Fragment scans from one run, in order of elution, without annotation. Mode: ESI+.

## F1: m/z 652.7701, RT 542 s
BEGIN PEAKS
87.048|0.448
99.085|0.262
103.042|0.407
115.079|0.451
117.095|1.000
133.090|0.354
147.070|0.183
157.125|0.329
175.136|0.651
177.114|0.213
197.117|0.182
233.179|0.221
331.206|0.224
389.249|0.357
407.190|0.181
447.290|0.419
505.336|0.441
563.382|0.200
621.397|0.186
630.081|0.189
630.412|0.388
630.754|0.183
639.388|0.210
649.414|0.449
649.753|0.443
650.083|0.283
650.417|0.266
650.916|0.231
END PEAKS

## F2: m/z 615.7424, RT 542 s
BEGIN PEAKS
87.049|0.070
89.062|0.058
99.085|0.044
117.094|0.203
133.089|0.111
175.137|0.086
233.180|0.070
313.200|0.096
331.208|0.099
349.183|0.093
360.214|0.072
371.241|0.082
389.249|0.169
390.252|0.049
407.220|0.057
418.253|0.084
447.288|0.193
448.303|0.053
476.296|0.060
476.799|0.049
505.328|0.168
506.336|0.043
534.338|0.066
563.369|0.104
564.375|0.055
581.350|0.091
614.036|0.042
615.739|1.000
END PEAKS

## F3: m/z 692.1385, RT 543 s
BEGIN PEAKS
87.048|0.363
89.063|0.417
99.085|0.281
115.079|0.450
117.094|1.000
133.089|0.799
157.124|0.555
175.135|0.628
177.116|0.415
233.177|0.422
313.200|0.194
377.215|0.183
389.249|0.376
405.247|0.237
447.290|0.583
505.336|0.339
549.342|0.227
563.380|0.187
579.370|0.205
593.383|0.220
621.407|0.278
634.093|0.188
634.423|0.285
651.421|0.216
681.436|0.222
688.781|0.229
689.116|0.278
689.446|0.227
END PEAKS

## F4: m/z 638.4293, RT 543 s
BEGIN PEAKS
87.049|0.804
99.085|0.413
103.043|0.371
115.079|0.450
117.094|1.000
133.088|0.368
157.125|0.314
175.134|0.819
177.113|0.279
313.201|0.428
371.245|0.360
389.246|0.617
391.231|0.309
419.224|0.272
429.288|0.344
447.292|0.692
505.329|0.396
549.355|0.288
563.370|0.314
615.403|0.314
615.744|0.313
616.073|0.299
621.412|0.291
635.079|0.348
635.151|0.694
635.408|0.401
635.734|0.461
636.146|0.766
END PEAKS

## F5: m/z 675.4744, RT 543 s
BEGIN PEAKS
87.048|0.480
89.064|0.383
99.084|0.467
115.079|0.498
117.095|0.968
133.089|1.000
144.083|0.235
157.124|0.212
166.093|0.304
175.135|0.814
177.116|0.599
233.178|0.359
349.183|0.292
389.249|0.329
407.228|0.216
410.254|0.289
419.261|0.333
447.291|0.389
461.281|0.232
463.292|0.259
505.328|0.239
593.386|0.353
639.394|0.304
672.411|0.241
673.074|0.210
673.430|0.408
673.770|0.271
END PEAKS

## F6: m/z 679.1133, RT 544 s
BEGIN PEAKS
99.084|0.094
115.079|0.050
117.094|0.212
133.089|0.135
157.127|0.044
175.134|0.087
177.118|0.077
233.178|0.047
313.200|0.056
389.251|0.090
419.260|0.051
447.290|0.116
505.332|0.090
507.311|0.048
563.371|0.064
593.387|0.046
621.416|0.056
623.389|0.045
637.411|0.049
651.428|0.047
653.411|0.046
676.102|0.078
676.175|0.049
676.432|0.084
676.756|0.053
677.086|0.055
677.417|0.104
679.114|1.000
END PEAKS

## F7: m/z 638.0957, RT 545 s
BEGIN PEAKS
87.049|0.819
89.064|0.203
103.042|0.228
115.079|0.240
117.095|1.000
133.090|0.417
157.127|0.428
175.138|0.621
233.179|0.444
313.202|0.349
331.209|0.359
363.162|0.504
389.253|0.610
421.203|0.262
433.269|0.219
447.293|0.635
454.277|0.287
483.293|0.251
505.329|0.549
537.292|0.202
563.372|0.379
621.418|0.488
634.743|0.602
635.080|0.676
635.149|0.336
635.414|0.331
635.750|0.219
636.145|0.222
END PEAKS

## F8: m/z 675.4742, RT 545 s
BEGIN PEAKS
89.064|0.301
99.084|0.347
103.042|0.190
108.090|0.200
115.079|0.205
117.095|1.000
133.090|0.531
144.080|0.224
157.125|0.333
175.136|0.727
177.115|0.292
233.178|0.278
389.249|0.321
419.261|0.193
447.292|0.303
463.288|0.259
505.334|0.345
513.317|0.196
549.355|0.173
563.376|0.316
621.421|0.220
649.762|0.203
651.426|0.220
653.402|0.168
655.384|0.164
667.418|0.163
673.429|0.387
673.768|0.419
END PEAKS

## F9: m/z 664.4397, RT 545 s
BEGIN PEAKS
87.048|0.066
89.064|0.078
99.084|0.062
115.078|0.073
117.095|0.183
133.090|0.146
157.127|0.085
175.136|0.133
177.116|0.063
233.177|0.058
331.211|0.050
347.207|0.051
389.249|0.151
390.255|0.055
391.231|0.047
447.287|0.122
505.326|0.067
521.332|0.050
535.341|0.061
563.377|0.078
609.404|0.048
621.415|0.061
651.417|0.047
661.417|0.146
661.743|0.093
662.087|0.068
662.430|0.064
664.438|1.000
END PEAKS

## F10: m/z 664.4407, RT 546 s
BEGIN PEAKS
87.048|0.054
89.065|0.047
99.084|0.078
115.080|0.053
117.095|0.150
133.089|0.137
144.081|0.050
157.125|0.047
166.092|0.057
175.135|0.127
177.115|0.061
233.179|0.053
313.199|0.078
331.212|0.048
371.238|0.050
389.252|0.131
437.234|0.050
447.291|0.127
505.330|0.121
549.352|0.052
563.373|0.077
564.379|0.050
609.413|0.057
609.751|0.049
621.416|0.083
661.414|0.109
661.753|0.089
664.439|1.000
END PEAKS

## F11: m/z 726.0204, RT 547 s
BEGIN PEAKS
81.036|0.134
87.049|0.132
99.084|0.307
108.091|0.185
115.079|0.247
117.095|1.000
133.089|0.157
157.107|0.312
157.126|0.348
175.135|0.843
177.117|0.137
186.126|0.348
215.147|0.124
233.175|0.490
291.215|0.154
313.198|0.209
331.212|0.220
371.244|0.143
389.249|0.518
447.291|0.710
505.331|0.589
506.336|0.150
563.377|0.505
621.416|0.405
679.460|0.364
722.805|0.312
723.137|0.316
723.474|0.345
END PEAKS

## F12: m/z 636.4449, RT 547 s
BEGIN PEAKS
87.048|0.167
99.084|0.076
103.042|0.120
115.080|0.056
117.095|0.317
133.089|0.062
157.126|0.084
175.136|0.113
233.175|0.078
313.204|0.105
331.208|0.063
363.165|0.120
389.251|0.246
390.255|0.064
396.224|0.062
419.258|0.063
447.293|0.187
483.289|0.058
505.333|0.198
512.313|0.063
537.292|0.058
563.376|0.119
595.332|0.080
621.423|0.113
634.072|0.183
634.152|0.095
634.407|0.184
634.751|1.000
END PEAKS

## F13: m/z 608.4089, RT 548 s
BEGIN PEAKS
87.049|0.535
99.083|0.479
103.043|0.574
115.078|0.356
117.093|0.670
157.127|0.365
175.135|0.501
186.127|0.260
313.198|0.442
331.212|0.330
333.154|0.370
371.242|0.269
381.218|0.377
389.252|0.918
391.196|0.340
410.242|0.386
447.290|1.000
497.316|0.292
503.317|0.239
505.336|0.734
563.376|0.511
586.057|0.218
590.727|0.261
605.046|0.220
605.393|0.641
605.723|0.469
606.391|0.404
606.638|0.325
END PEAKS

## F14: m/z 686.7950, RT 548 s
BEGIN PEAKS
89.064|0.288
99.084|0.338
103.043|0.510
115.079|0.330
117.094|1.000
133.090|0.560
157.125|0.452
175.135|0.845
177.115|0.436
233.178|0.282
389.248|0.438
447.294|0.366
477.285|0.255
505.327|0.494
563.375|0.373
624.422|0.256
664.105|0.361
664.435|0.549
664.774|0.310
679.463|0.313
683.445|0.481
683.769|0.545
683.952|0.271
684.105|0.378
684.444|0.909
684.770|0.316
684.958|0.609
685.207|0.464
END PEAKS

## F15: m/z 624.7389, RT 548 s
BEGIN PEAKS
87.049|0.052
99.084|0.077
103.043|0.080
115.081|0.093
117.095|0.276
133.089|0.069
157.126|0.068
175.136|0.086
233.176|0.078
313.203|0.060
319.137|0.065
331.210|0.077
371.241|0.056
377.181|0.063
389.251|0.128
403.230|0.057
432.252|0.046
447.289|0.146
448.297|0.053
461.272|0.069
505.332|0.141
506.331|0.064
548.340|0.063
563.377|0.114
609.349|0.054
621.420|0.088
622.024|0.198
624.736|1.000
END PEAKS

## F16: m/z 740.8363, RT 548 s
BEGIN PEAKS
87.049|0.207
89.064|0.154
99.085|0.415
115.079|0.410
117.094|1.000
133.090|0.632
144.080|0.179
157.125|0.421
166.092|0.193
175.136|0.651
177.115|0.333
188.106|0.220
210.119|0.161
233.177|0.308
389.244|0.148
391.232|0.126
418.256|0.151
437.234|0.139
439.277|0.144
447.285|0.287
463.293|0.172
477.297|0.138
534.339|0.135
579.368|0.155
667.422|0.131
683.128|0.181
697.429|0.143
737.492|0.325
END PEAKS

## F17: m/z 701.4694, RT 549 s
BEGIN PEAKS
81.036|0.197
87.049|0.253
99.084|0.378
103.043|0.293
115.079|0.542
117.094|0.975
133.090|0.576
157.125|0.423
175.137|0.412
233.176|0.396
389.245|0.395
429.292|0.179
447.288|0.228
505.332|0.199
607.378|0.185
621.413|0.249
639.430|0.239
649.431|0.200
649.770|0.210
678.777|0.319
679.104|0.415
679.451|0.294
698.119|0.340
698.462|1.000
698.789|0.245
698.966|0.356
699.114|0.218
699.473|0.752
END PEAKS

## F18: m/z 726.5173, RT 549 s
BEGIN PEAKS
87.049|0.221
89.065|0.189
99.084|0.258
115.080|0.274
117.095|1.000
133.089|0.363
144.081|0.141
157.126|0.256
175.135|0.768
177.115|0.197
186.127|0.178
233.178|0.339
291.219|0.135
313.199|0.218
331.210|0.256
389.252|0.452
390.255|0.137
445.274|0.114
447.293|0.513
505.335|0.560
506.337|0.116
561.357|0.123
563.375|0.415
621.415|0.347
653.408|0.116
679.459|0.315
680.466|0.127
723.141|0.124
END PEAKS

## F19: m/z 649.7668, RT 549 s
BEGIN PEAKS
87.049|0.054
99.085|0.044
115.081|0.062
117.095|0.103
133.090|0.079
157.122|0.056
175.136|0.088
233.178|0.051
313.200|0.048
331.212|0.047
371.241|0.066
382.228|0.054
389.250|0.130
393.213|0.066
429.286|0.039
433.279|0.040
440.273|0.045
447.294|0.161
448.297|0.041
469.289|0.039
505.334|0.083
509.297|0.043
563.373|0.098
567.334|0.040
585.371|0.039
621.414|0.085
625.377|0.053
649.764|1.000
END PEAKS

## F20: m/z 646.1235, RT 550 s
BEGIN PEAKS
87.048|0.289
115.079|0.322
117.095|0.933
133.090|0.274
157.125|0.257
166.094|0.270
175.136|0.583
331.211|0.431
371.235|0.352
389.251|0.716
393.214|0.322
411.246|0.252
447.294|0.895
448.295|0.249
469.292|0.259
505.336|0.582
563.377|0.557
564.384|0.259
567.336|0.319
620.409|0.307
621.417|0.331
625.377|0.400
643.054|0.287
643.164|0.518
643.388|0.609
643.723|0.401
644.084|0.981
644.419|1.000
END PEAKS

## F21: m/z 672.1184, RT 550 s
BEGIN PEAKS
87.048|0.113
99.085|0.182
103.042|0.125
108.088|0.112
115.079|0.176
117.094|0.467
133.088|0.165
157.125|0.160
175.138|0.289
177.114|0.111
233.176|0.127
313.198|0.139
447.292|0.229
505.335|0.122
563.368|0.108
597.347|0.113
621.424|0.106
649.437|0.154
649.758|0.212
650.100|0.143
665.402|0.105
668.771|0.150
669.095|0.295
669.431|1.000
669.755|0.136
669.932|0.666
670.099|0.106
670.432|0.360
END PEAKS

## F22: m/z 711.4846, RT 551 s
BEGIN PEAKS
87.049|0.296
89.065|0.299
99.084|0.409
103.042|0.179
115.078|0.293
117.095|1.000
133.089|0.416
144.081|0.258
157.126|0.357
175.137|0.620
177.115|0.326
233.177|0.277
349.187|0.180
389.251|0.196
391.232|0.202
393.213|0.204
403.255|0.170
447.289|0.178
463.289|0.199
505.337|0.177
563.374|0.191
609.382|0.258
653.430|0.252
653.774|0.175
654.112|0.174
708.129|0.401
708.465|0.357
709.465|0.240
END PEAKS

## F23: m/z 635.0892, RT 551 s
BEGIN PEAKS
87.049|0.046
89.064|0.047
99.084|0.051
117.094|0.134
157.120|0.043
175.136|0.087
233.177|0.042
313.202|0.062
331.209|0.060
349.187|0.047
371.239|0.060
389.249|0.132
390.257|0.066
407.228|0.057
418.255|0.052
433.277|0.039
447.292|0.127
476.298|0.042
505.332|0.132
534.347|0.057
563.368|0.105
581.350|0.043
621.415|0.076
631.907|0.045
632.159|0.105
632.410|0.081
633.160|0.037
635.087|1.000
END PEAKS

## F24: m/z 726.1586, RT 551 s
BEGIN PEAKS
87.048|0.240
89.064|0.258
99.084|0.285
115.079|0.472
117.095|1.000
133.090|0.589
157.123|0.377
166.094|0.254
175.135|0.817
177.116|0.284
186.128|0.199
233.177|0.451
313.197|0.163
331.211|0.255
371.237|0.244
389.252|0.472
390.258|0.192
447.293|0.688
505.336|0.469
563.372|0.428
564.381|0.231
621.416|0.381
668.449|0.199
668.796|0.224
679.460|0.292
722.467|0.201
722.805|0.252
723.477|0.182
END PEAKS

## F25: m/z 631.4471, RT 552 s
BEGIN PEAKS
87.049|0.295
99.083|0.321
115.080|0.313
117.095|0.827
133.090|0.517
157.125|0.460
175.135|0.606
177.115|0.317
233.177|0.330
313.198|0.292
331.207|0.334
349.181|0.305
371.244|0.328
389.251|0.704
407.225|0.304
447.291|0.848
465.267|0.320
505.332|0.824
506.330|0.285
534.342|0.270
563.374|0.605
621.414|0.413
622.415|0.281
628.375|0.423
628.713|0.373
629.045|0.295
629.410|1.000
629.745|0.735
END PEAKS

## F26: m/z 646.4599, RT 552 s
BEGIN PEAKS
87.048|0.078
99.084|0.103
115.079|0.141
117.095|0.348
157.125|0.071
175.135|0.209
233.176|0.082
255.160|0.093
313.205|0.106
331.209|0.097
371.240|0.148
389.251|0.254
393.211|0.151
440.268|0.096
447.294|0.284
448.292|0.095
451.253|0.083
505.334|0.221
563.375|0.196
567.335|0.107
621.422|0.155
625.380|0.138
643.056|0.118
643.392|0.204
643.720|0.116
644.084|0.969
644.418|1.000
644.754|0.704
END PEAKS

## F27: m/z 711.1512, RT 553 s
BEGIN PEAKS
87.048|0.429
89.065|0.328
99.085|0.325
108.089|0.183
115.078|0.361
117.094|1.000
133.090|0.619
144.081|0.234
157.125|0.319
175.135|0.624
177.115|0.340
233.173|0.412
389.251|0.182
447.285|0.267
477.296|0.193
505.324|0.188
563.381|0.203
623.401|0.203
651.426|0.214
653.427|0.267
667.424|0.204
681.439|0.186
707.468|0.216
707.792|0.429
708.123|0.486
708.458|0.326
708.798|0.352
709.466|0.313
END PEAKS

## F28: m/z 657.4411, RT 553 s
BEGIN PEAKS
87.049|0.565
89.065|0.457
99.085|0.324
103.044|0.385
115.080|0.507
117.096|1.000
133.089|0.404
157.126|0.211
175.134|0.607
177.113|0.227
233.175|0.404
313.197|0.346
371.239|0.300
389.252|0.696
429.282|0.233
447.292|0.683
505.334|0.751
563.361|0.291
621.414|0.244
634.751|0.425
635.086|0.507
635.416|0.304
653.380|0.217
654.088|0.536
654.420|0.672
654.765|0.215
655.094|0.273
655.420|0.314
END PEAKS

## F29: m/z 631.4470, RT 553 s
BEGIN PEAKS
87.047|0.101
89.065|0.105
99.084|0.091
115.080|0.105
117.094|0.575
133.090|0.126
157.125|0.105
175.136|0.302
177.117|0.097
233.176|0.138
313.200|0.128
331.205|0.172
349.183|0.188
371.241|0.095
389.249|0.221
389.737|0.100
407.224|0.151
447.292|0.357
476.304|0.093
505.333|0.317
523.307|0.097
563.372|0.196
581.353|0.150
621.423|0.192
628.380|0.194
628.718|0.094
629.407|1.000
629.742|0.889
END PEAKS

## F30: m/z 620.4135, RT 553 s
BEGIN PEAKS
81.036|0.042
89.065|0.047
99.085|0.037
117.095|0.147
133.090|0.063
157.108|0.040
175.135|0.076
186.125|0.035
233.177|0.062
305.157|0.047
313.202|0.053
331.210|0.057
363.203|0.041
371.238|0.038
389.253|0.140
396.244|0.052
421.239|0.052
425.264|0.060
447.293|0.113
448.296|0.048
454.282|0.061
483.306|0.036
505.335|0.126
537.330|0.033
541.348|0.034
563.379|0.101
595.364|0.062
620.412|1.000
END PEAKS

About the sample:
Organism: Mus musculus
MS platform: impact
Sample: method: LC-MS C18 positive ESI, maXis Impact; latitude and longitude as deposited: 32.84 N, 117.26 W; treatment: uninfected control; infection phase: post; material: feces; time: day 7 post-infection; extract: 50% methanol; health: healthy
MassIVE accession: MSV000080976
